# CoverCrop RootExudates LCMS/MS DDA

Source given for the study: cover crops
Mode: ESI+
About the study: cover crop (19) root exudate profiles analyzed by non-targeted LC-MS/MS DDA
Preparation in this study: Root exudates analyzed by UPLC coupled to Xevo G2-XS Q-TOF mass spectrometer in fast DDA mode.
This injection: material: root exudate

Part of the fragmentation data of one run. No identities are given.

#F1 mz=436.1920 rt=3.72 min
436.186 100
409.261 51
392.202 61
368.081 78
357.018 58
311.078 68
293.000 63
257.148 68
230.080 48
212.146 88
207.069 68
202.115 57
169.136 74
168.082 48
167.030 82
166.029 49
164.113 94
156.068 57
151.071 66
136.114 63
113.038 68
72.080 55

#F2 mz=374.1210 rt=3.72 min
357.226 42
292.937 44
269.081 49
262.040 38
243.169 58
242.057 40
218.080 39
215.160 60
215.054 40
202.073 48
197.128 44
196.143 54
186.063 42
183.078 50
166.093 89
151.009 45
149.032 66
146.076 99
141.067 73
116.111 100
116.105 41
98.096 42

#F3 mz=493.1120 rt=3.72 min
476.191 3
448.117 4
429.159 3
394.238 5
379.272 17
351.175 4
344.115 5
332.090 11
332.077 5
331.082 100
313.223 3
305.967 3
299.050 5
279.211 5
272.116 4
228.114 5
202.065 4
176.104 3
157.137 3
149.028 3
130.052 5
86.108 3

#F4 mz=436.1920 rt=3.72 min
436.193 100
393.201 28
393.163 25
380.164 27
379.899 37
340.092 32
332.135 31
311.066 34
293.790 31
292.032 23
286.080 23
261.094 22
259.118 23
250.111 21
247.071 24
246.126 22
226.183 21
201.092 35
183.044 31
149.021 24
146.063 23
86.069 43

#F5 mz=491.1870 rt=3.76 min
446.214 29
438.107 35
434.213 88
433.211 100
433.189 67
430.207 33
403.205 33
389.175 38
369.086 43
366.080 32
364.166 36
338.674 32
329.069 28
306.991 27
291.171 69
287.079 29
287.057 57
267.056 29
264.162 30
207.071 51
199.058 33
100.037 27

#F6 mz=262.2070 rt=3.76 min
245.228 13
244.227 100
244.166 9
200.203 7
184.075 10
181.104 27
180.109 21
180.099 23
177.118 8
177.112 22
162.096 18
162.088 8
134.097 16
131.087 7
123.059 6
118.092 29
106.086 9
104.107 7
91.059 11
88.077 15
83.090 8
70.069 8

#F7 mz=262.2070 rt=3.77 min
244.229 100
181.105 32
180.107 11
177.125 18
177.115 40
162.089 30
161.093 13
160.116 25
159.070 14
146.046 15
139.056 17
134.065 10
133.108 10
132.053 11
120.043 17
118.096 11
118.086 40
110.060 9
108.055 10
106.084 13
102.088 17
83.085 12

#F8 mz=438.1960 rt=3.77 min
420.136 24
398.225 18
395.154 47
394.233 20
393.077 22
357.154 21
350.131 24
328.193 17
292.162 19
285.101 19
253.187 19
227.106 19
214.115 41
211.077 21
207.069 100
202.078 17
174.152 21
166.122 25
166.096 16
149.027 67
137.067 21
110.065 16

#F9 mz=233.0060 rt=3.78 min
219.110 8
216.034 24
215.033 84
215.023 99
205.060 5
204.087 6
188.144 4
187.035 12
168.057 100
161.062 4
151.097 6
136.967 7
135.088 4
135.045 40
125.987 4
107.087 5
107.054 11
107.046 16
106.072 14
99.006 5
93.060 4
79.054 5

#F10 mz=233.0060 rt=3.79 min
216.035 7
216.026 6
215.026 100
191.037 4
173.118 4
170.029 6
168.064 16
168.054 32
159.055 4
159.038 5
155.004 5
139.054 4
137.027 5
135.044 72
126.004 5
118.068 4
107.053 21
107.047 25
106.069 7
103.045 4
87.989 4
79.056 28

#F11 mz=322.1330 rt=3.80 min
322.129 10
276.198 7
267.212 12
258.151 7
240.137 17
229.084 100
220.132 8
211.076 33
210.099 10
207.160 11
194.111 8
193.061 12
175.069 8
173.067 7
168.105 8
167.085 10
161.106 10
160.076 7
149.023 8
128.083 8
105.078 10
91.051 24

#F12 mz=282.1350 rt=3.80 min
264.123 9
247.188 38
246.154 31
237.179 15
236.162 100
219.137 12
218.150 18
212.119 10
207.119 9
200.160 12
200.075 15
191.161 10
175.109 11
166.119 15
166.077 14
165.019 8
162.136 12
134.096 11
134.021 13
124.088 10
121.103 10
83.084 12
